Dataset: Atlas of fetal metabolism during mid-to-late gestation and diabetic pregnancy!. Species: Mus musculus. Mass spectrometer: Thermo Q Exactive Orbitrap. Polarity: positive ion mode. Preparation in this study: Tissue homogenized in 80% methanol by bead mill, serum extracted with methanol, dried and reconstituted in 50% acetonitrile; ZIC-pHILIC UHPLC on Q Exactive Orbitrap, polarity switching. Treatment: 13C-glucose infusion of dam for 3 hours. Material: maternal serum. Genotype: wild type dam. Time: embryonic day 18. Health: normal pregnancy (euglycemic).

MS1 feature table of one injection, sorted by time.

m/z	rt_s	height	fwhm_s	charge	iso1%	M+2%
178.0350	739	1.5e4	254	-	-	-
452.3199	739	1.3e4	380	-	-	-
231.0684	742	4.0e4	13	-	-	-
285.0681	742	1.3e4	13	-	-	-
159.0762	742	1.2e4	16	-	-	-
174.1120	745	1.6e4	250	-	-	-
144.9817	748	3.1e4	313	-	-	-
224.1849	748	2.4e4	383	-	-	-
190.0493	748	1.3e4	377	-	-	-
277.1980	748	1.1e4	247	-	-	-
175.0911	752	3.0e5	16	1	13	-
175.1787	752	2.7e5	16	-	-	-
365.1869	752	3.3e4	20	-	-	-
155.1062	752	2.2e4	391	-	-	-
118.0685	752	1.3e4	247	-	-	-
246.1327	752	1.2e4	237	-	-	-
106.0863	752	1.1e4	247	-	-	-
256.1741	752	8.5e3	244	-	-	-
175.0581	755	4.2e5	24	1	9	-
175.1104	755	3.0e5	30	-	-	-
158.0919	755	2.0e5	23	1	8	-
175.1406	755	2.0e5	10	1	13	-
175.1247	755	1.9e5	23	-	-	-
178.1283	755	1.2e5	27	-	-	-
175.1286	755	1.0e5	27	-	-	-
175.1360	755	7.5e4	23	-	-	-
175.1061	755	6.2e4	30	-	-	-
175.1036	755	6.0e4	24	-	-	-
201.1151	755	4.2e4	20	-	-	-
235.0557	755	3.9e4	24	-	-	-
343.2049	755	3.5e4	20	-	-	-
317.0585	755	3.1e4	27	-	-	-
408.1870	755	2.8e4	20	-	-	-
253.0953	755	2.1e4	30	-	-	-
475.0374	755	1.9e4	20	-	-	-
368.1945	755	1.8e4	13	-	-	-
177.1116	755	1.8e4	247	-	-	-
135.0663	755	1.7e4	257	-	-	-
172.0963	755	1.5e4	251	-	-	-
203.1830	755	1.4e4	241	-	-	-
212.1482	755	1.2e4	247	-	-	-
280.1612	755	1.1e4	241	-	-	-
373.0535	755	1.1e4	13	-	-	-
168.0684	755	1.0e4	216	-	-	-
218.1379	755	9.0e3	231	-	-	-
386.2051	758	3.4e5	20	1	15	-
371.2110	758	2.9e5	16	1	21	-
219.0820	758	2.2e5	27	1	10	-
219.1079	758	1.5e5	20	1	8	-
213.0740	758	8.0e4	20	-	-	-
295.0766	758	6.9e4	27	-	-	-
70.0650	758	6.8e4	27	-	-	-
393.1928	758	6.5e4	20	-	-	-
523.3401	758	6.1e4	13	-	-	-
545.3218	758	5.1e4	13	-	-	-
130.0972	758	5.0e4	20	-	-	-
179.0899	758	3.7e4	27	-	-	-
212.0111	758	3.0e4	33	-	-	-
179.1313	758	2.9e4	23	-	-	-
469.1879	758	2.8e4	13	-	-	-
235.0972	758	2.5e4	17	-	-	-
188.1276	758	2.5e4	391	-	-	-
166.1433	758	2.3e4	254	-	-	-
73.0633	758	1.9e4	20	-	-	-
391.0509	758	1.8e4	24	-	-	-
157.1080	758	1.7e4	20	-	-	-
375.0788	758	1.6e4	16	-	-	-
389.1260	758	1.5e4	17	-	-	-
87.0787	758	1.4e4	16	-	-	-
180.0737	758	1.2e4	16	-	-	-
174.1272	758	1.2e4	233	-	-	-
204.1223	758	1.2e4	247	-	-	-
166.0858	758	1.2e4	173	-	-	-
193.1329	758	1.0e4	240	-	-	-
282.2204	758	9.9e3	247	-	-	-
181.1212	758	9.0e3	27	-	-	-
175.1477	762	9.6e4	27	-	-	-
175.1331	762	6.6e4	17	-	-	-
175.1021	762	6.1e4	27	-	-	-
175.1538	762	3.1e4	26	-	-	-
180.1588	762	2.7e4	306	-	-	-
259.0743	762	2.3e4	17	-	-	-
313.0740	762	1.9e4	20	-	-	-
223.0957	762	1.7e4	254	-	-	-
673.2264	762	1.1e4	68	-	-	-
244.1897	762	1.1e4	237	-	-	-
128.1068	762	9.6e3	244	-	-	-
167.1062	762	8.1e3	240	-	-	-
175.1807	765	3.6e5	17	1	9	-
243.1367	765	1.9e4	20	-	-	-
198.0967	765	1.6e4	40	-	-	-
156.1015	765	1.4e4	247	-	-	-
192.1668	765	1.3e4	100	-	-	-
160.0963	768	1.8e4	251	-	-	-
146.0808	768	1.6e4	254	-	-	-
270.1802	772	9.9e3	14	-	-	-
160.1327	772	9.8e3	221	-	-	-
158.0960	775	8.6e3	214	-	-	-
280.9341	775	8.2e3	59	-	-	-
336.9137	779	1.5e4	21	-	-	-
